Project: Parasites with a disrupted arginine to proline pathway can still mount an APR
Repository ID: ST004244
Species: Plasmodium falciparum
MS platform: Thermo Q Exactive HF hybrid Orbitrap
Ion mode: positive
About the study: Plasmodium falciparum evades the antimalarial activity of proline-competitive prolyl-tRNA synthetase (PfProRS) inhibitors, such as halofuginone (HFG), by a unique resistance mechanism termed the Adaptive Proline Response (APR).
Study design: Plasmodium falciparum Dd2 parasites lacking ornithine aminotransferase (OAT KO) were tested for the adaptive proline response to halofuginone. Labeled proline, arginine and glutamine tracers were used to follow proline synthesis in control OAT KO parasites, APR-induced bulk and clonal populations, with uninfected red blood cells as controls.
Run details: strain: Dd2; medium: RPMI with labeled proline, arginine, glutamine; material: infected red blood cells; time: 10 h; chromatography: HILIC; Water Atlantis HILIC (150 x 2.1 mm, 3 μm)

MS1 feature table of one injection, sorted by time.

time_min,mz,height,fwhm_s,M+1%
1.71,632.523,8.5e5,4,41
1.71,608.524,4.3e5,4,-
1.72,337.273,5.7e5,6,19
1.72,638.307,2.3e6,5,-
1.72,447.346,8.9e5,4,30
1.73,656.337,7.5e5,5,-
1.74,464.334,5.0e5,5,18
1.74,682.361,9.1e5,5,-
1.74,409.182,6.6e5,4,18
1.75,463.331,1.4e6,5,-
1.75,371.315,5.7e5,4,22
1.75,639.310,4.1e5,5,17
1.76,196.169,3.7e6,5,-
1.76,149.023,2.4e6,6,10
1.76,421.284,1.4e6,4,33
1.76,421.334,7.0e5,5,-
1.76,384.333,5.8e5,5,-
1.76,363.252,4.9e5,4,23
1.77,420.331,3.2e6,5,-
1.77,383.330,1.8e6,4,-
1.77,171.138,7.9e5,5,12
1.77,403.232,5.9e5,4,23
1.78,528.425,1.0e6,6,32
1.78,379.237,4.4e5,4,27
1.78,526.410,4.3e5,6,35
1.79,251.046,4.0e5,5,-
1.79,502.410,5.9e5,7,-
1.80,313.143,6.2e5,4,24
1.80,279.158,4.3e5,6,20
1.81,172.115,1.5e6,7,-
1.81,163.075,1.2e6,4,10
1.81,343.153,4.2e5,3,19
1.81,74.096,8.0e5,9,-
1.82,196.170,3.5e6,4,-
1.82,116.053,4.7e5,6,-
1.83,531.407,3.4e6,4,31
1.83,157.122,4.2e5,4,-
1.84,512.300,1.4e6,3,35
1.84,325.237,1.1e6,3,21
1.84,546.285,8.4e5,4,36
1.84,307.226,7.1e5,4,-
1.84,313.237,6.1e5,6,20
1.84,683.607,5.0e5,4,50
1.84,269.247,4.3e5,5,18
1.84,255.231,4.1e5,4,-
1.84,478.316,3.9e5,4,30
1.84,657.592,1.8e6,4,48
1.84,447.382,1.6e6,4,30
1.84,438.227,4.2e5,4,29
1.85,707.605,5.5e5,3,51
1.85,730.681,5.1e5,4,53
1.85,250.987,1.8e6,5,-
1.85,339.289,1.7e6,3,21
1.85,638.571,1.5e6,3,39
1.85,223.988,1.3e6,5,-
1.85,612.555,1.0e6,3,-
1.85,636.555,1.0e6,4,45
1.85,313.273,8.7e5,3,22
1.85,270.279,7.3e5,4,19
1.85,610.539,5.8e5,3,36
1.87,613.558,4.4e5,3,23
1.87,448.305,4.2e5,5,-
1.87,640.588,4.1e5,3,-
1.88,393.285,8.9e5,5,24
1.88,729.649,5.2e5,3,45
1.89,294.154,5.2e5,4,-
1.89,522.238,4.3e5,3,27
1.89,277.128,3.5e6,4,12
1.89,203.091,1.2e6,4,10
1.89,157.049,1.1e6,4,8
1.89,449.148,8.2e5,3,27
1.90,196.170,3.3e6,1,-
1.90,723.600,9.3e5,2,41
1.90,262.073,4.7e5,6,-
1.90,699.602,5.2e5,6,56
1.92,77.956,1.1e6,4,-
1.92,77.957,6.3e5,4,-
1.92,650.644,1.1e6,4,49
1.92,156.138,8.1e5,3,15
1.92,98.984,7.5e5,5,-
1.92,746.676,6.7e5,4,-
1.92,144.982,5.2e5,1,-
1.92,78.068,5.2e5,4,-
1.93,646.612,2.9e6,3,49
1.93,267.171,2.6e6,4,14
1.93,630.617,2.2e6,4,51
1.93,174.149,6.3e5,3,13
1.93,211.109,4.9e5,3,-
1.93,628.601,1.1e6,3,49
1.93,622.612,8.8e5,3,-
1.93,620.596,8.7e5,3,44
1.95,119.086,7.2e5,5,-
1.95,279.076,4.7e5,3,-
1.95,401.340,7.3e5,2,21
1.95,641.259,7.1e5,3,39
1.95,123.081,5.8e5,9,-
1.95,115.075,5.5e5,4,-
1.95,178.086,5.4e5,3,-
1.95,210.112,5.4e5,3,-
1.96,566.550,7.5e5,3,41
1.97,265.003,1.6e6,2,-
1.97,135.080,1.2e6,1,-
1.97,568.565,6.2e5,3,50
1.97,476.191,4.8e5,3,28
1.97,520.508,1.8e6,3,40
1.97,493.217,8.5e5,2,21
1.97,216.085,7.5e5,15,-
1.97,120.089,6.7e5,1,-
1.98,196.169,3.6e6,2,-
1.98,538.519,3.3e6,3,37
1.98,540.535,5.3e5,3,34
1.98,163.133,4.4e5,20,-
1.98,91.054,1.1e6,1,-
1.98,107.085,1.0e6,1,-
1.99,158.027,1.4e6,17,-
2.00,397.200,2.1e6,4,25
2.00,295.117,2.1e6,4,17
2.00,91.054,1.5e6,3,10
2.00,103.802,1.2e6,2,-
2.00,133.065,8.1e5,6,16
2.00,108.058,6.9e5,4,-
2.00,488.300,6.6e5,4,32
2.00,108.059,6.2e5,4,-
2.00,74.096,7.1e5,1,-
2.00,637.622,6.8e5,4,42
2.01,158.027,1.4e6,2,-
2.01,103.801,1.2e6,5,-
2.03,387.192,1.8e6,4,25
2.03,339.344,8.9e5,4,-
2.03,107.085,8.6e5,3,-
2.03,123.081,6.8e5,2,-
2.03,247.226,4.6e5,2,19
2.03,383.326,2.4e6,4,26
2.04,226.180,1.2e6,4,17
2.04,420.346,4.6e5,3,37
2.04,192.138,1.3e6,1,-
2.04,269.128,9.7e5,8,-
2.04,124.089,4.3e5,3,-
2.05,192.138,1.4e6,2,13
2.05,443.205,4.2e5,2,25
2.06,282.029,4.0e5,3,-
2.06,338.092,5.0e5,4,-
2.07,310.060,2.6e6,3,7
2.07,284.294,1.3e6,3,23
2.07,237.992,1.2e6,3,-
2.07,501.988,7.5e5,2,-
2.07,283.050,4.6e5,3,-
2.07,100.075,3.8e6,10,-
2.07,399.321,1.3e6,3,23
2.07,256.117,9.6e5,2,12
2.07,223.976,7.0e5,4,-
2.07,451.172,5.6e5,2,26
2.07,266.000,5.1e5,3,-
2.07,350.325,4.0e5,3,-
2.08,102.128,1.4e6,7,-
2.08,354.336,8.8e5,3,28
2.08,474.248,7.7e5,2,30
2.08,224.091,6.0e5,3,-
2.08,280.263,4.7e5,5,22
2.08,352.320,1.3e6,3,25
2.08,74.096,7.6e5,6,-
2.08,277.200,5.3e5,3,16
2.08,294.227,4.8e5,3,-
2.08,228.232,4.8e5,3,-
2.08,249.205,6.8e5,3,15
2.09,171.138,5.9e5,2,-
2.09,319.283,4.2e5,2,22
2.09,445.185,2.5e6,3,25
2.09,462.211,2.4e6,3,32
2.09,717.612,9.7e5,3,55
2.09,336.310,5.8e5,2,20
2.10,100.075,3.6e6,9,-
2.10,308.279,8.8e5,2,15
2.10,256.263,6.2e5,2,-
2.10,169.086,5.2e5,5,-
2.10,75.737,4.6e5,2,-
2.10,291.252,8.0e5,2,20
2.10,183.113,4.1e5,2,-
2.10,121.101,3.9e5,5,-
2.11,123.081,1.3e6,6,17
2.11,336.325,7.1e5,2,27
2.11,97.065,6.2e5,8,-
2.11,235.190,5.2e5,2,-
2.11,279.179,4.9e5,2,-
2.11,394.352,4.2e5,2,32
2.11,329.149,3.8e5,3,25
2.11,199.180,2.3e6,2,11
2.11,183.078,1.9e6,2,-
2.11,195.087,1.4e6,7,10
2.11,172.169,1.1e6,2,13
2.11,167.106,5.9e5,7,-
2.11,293.195,5.8e5,2,-
2.11,380.336,4.8e5,2,-
2.11,476.263,4.3e5,2,-
2.11,438.378,4.2e5,2,25
2.11,153.077,4.2e5,10,-
2.11,200.201,4.2e5,2,-
2.11,424.362,4.1e5,2,-
2.11,235.154,4.0e5,2,-
2.11,306.242,4.0e5,2,-
